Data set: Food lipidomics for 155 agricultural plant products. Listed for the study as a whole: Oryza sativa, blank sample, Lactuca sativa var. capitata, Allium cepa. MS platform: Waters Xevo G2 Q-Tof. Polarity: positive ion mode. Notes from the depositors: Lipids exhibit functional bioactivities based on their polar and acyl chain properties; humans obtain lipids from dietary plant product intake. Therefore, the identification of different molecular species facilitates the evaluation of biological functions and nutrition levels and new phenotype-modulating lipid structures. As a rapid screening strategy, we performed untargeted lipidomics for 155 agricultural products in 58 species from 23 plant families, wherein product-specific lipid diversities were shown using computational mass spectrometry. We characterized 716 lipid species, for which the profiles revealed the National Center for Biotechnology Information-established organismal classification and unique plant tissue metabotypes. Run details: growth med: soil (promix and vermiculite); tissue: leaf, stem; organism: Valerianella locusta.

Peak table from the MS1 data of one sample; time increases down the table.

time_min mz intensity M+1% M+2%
6.86 1469.9291 4.5e2 - -
6.86 1449.9518 4.4e2 - -
6.86 241.2065 2.9e2 - -
6.86 485.7589 9.1e2 - -
6.86 1447.9677 6.6e2 - -
6.86 759.5498 6.4e2 - -
6.86 149.9362 5.7e2 - -
6.86 409.3920 5.5e2 - -
6.86 714.5290 5.2e2 - -
6.86 676.5945 5.0e2 - -
6.86 392.2867 4.6e2 - -
6.86 597.4768 3.1e2 - -
6.87 486.7657 1.3e3 - -
6.87 296.2615 9.8e2 - -
6.87 971.5296 7.8e2 - -
6.87 409.3722 6.8e2 - -
6.87 552.4345 6.3e2 - -
6.87 1034.8206 5.5e2 38 -
6.87 1046.8172 5.1e2 - -
6.87 1448.9893 5.0e2 - -
6.87 888.7575 5.0e2 - -
6.87 671.6634 4.2e2 - -
6.87 812.6777 3.8e2 - -
6.87 856.6841 3.5e2 - -
6.87 909.5244 3.0e2 - -
6.88 756.5451 1.1e3 41 -
6.88 485.7671 1.1e3 - -
6.88 972.5225 1.1e3 57 41
6.88 670.6365 1.0e3 41 -
6.88 575.5690 8.5e2 - -
6.88 898.7131 7.8e2 - -
6.88 971.5509 5.8e2 - -
6.88 595.4936 5.4e2 - -
6.88 677.6016 5.1e2 - -
6.88 902.5361 4.4e2 - -
6.88 1074.8644 3.6e2 - -
6.89 722.7001 1.6e3 60 -
6.89 574.5546 1.0e3 - -
6.89 812.6169 8.1e2 - -
6.89 906.2444 3.5e2 - -
6.89 815.6201 2.6e2 - -
6.90 886.6011 5.5e2 - -
6.90 786.5717 3.4e2 - -
6.90 1036.8097 3.0e2 - -
6.90 813.6825 2.8e2 - -
6.91 895.5408 6.5e2 - -
6.91 899.7330 4.2e2 - -
6.92 886.7359 5.4e2 - -
6.92 551.4181 5.1e2 - -
6.92 1129.8524 4.0e2 - -
6.92 171.1490 3.2e2 - -
6.92 1030.8323 2.7e2 - -
6.93 170.1287 8.4e2 - -
6.93 1038.8807 3.8e2 - -
6.94 1078.8461 1.2e3 - -
6.94 889.6911 9.8e2 - -
6.94 722.6894 7.1e2 - -
6.94 1080.8569 3.4e2 - -
6.94 918.7351 3.2e2 - -
6.96 580.4654 1.4e3 - -
6.96 842.6674 6.3e2 - -
6.96 537.4471 6.2e2 - -
6.96 427.3835 3.7e2 - -
6.96 910.7369 3.2e2 - -
6.96 1073.8638 3.0e2 - -
6.96 167.0359 2.8e2 - -
6.96 828.6356 2.8e2 - -
6.97 893.5401 1.4e3 73 -
6.97 519.5156 6.8e2 - -
6.97 1033.8331 6.1e2 - -
6.97 911.6776 6.1e2 - -
6.97 907.5230 5.5e2 - -
6.97 691.5058 4.0e2 - -
6.97 909.5317 4.0e2 - -
6.97 734.6818 3.0e2 - -
6.97 876.6663 7.8e2 - -
6.97 781.6245 5.2e2 - -
6.97 785.5895 4.7e2 - -
6.97 869.6991 4.4e2 - -
6.97 786.5930 4.1e2 - -
6.97 1038.8350 2.8e2 - -
6.97 714.5150 5.7e2 - -
6.97 550.4166 5.0e2 - -
6.97 781.5575 4.8e2 - -
6.97 392.2840 4.3e2 - -
6.97 519.5024 4.0e2 - -
6.97 944.7324 3.3e2 - -
6.98 147.9314 9.9e2 - -
6.98 898.7238 7.9e2 - -
6.98 917.7405 4.0e2 - -
6.98 625.6319 3.5e2 - -
6.98 828.6624 3.4e2 - -
6.98 188.9570 6.5e2 - -
6.98 848.2771 4.8e2 - -
6.98 716.5099 4.6e2 - -
6.98 728.6333 3.8e2 - -
6.98 843.6835 3.8e2 - -
6.98 688.4944 3.7e2 - -
6.99 1464.9630 1.5e3 - -
6.99 943.6576 1.0e3 - -
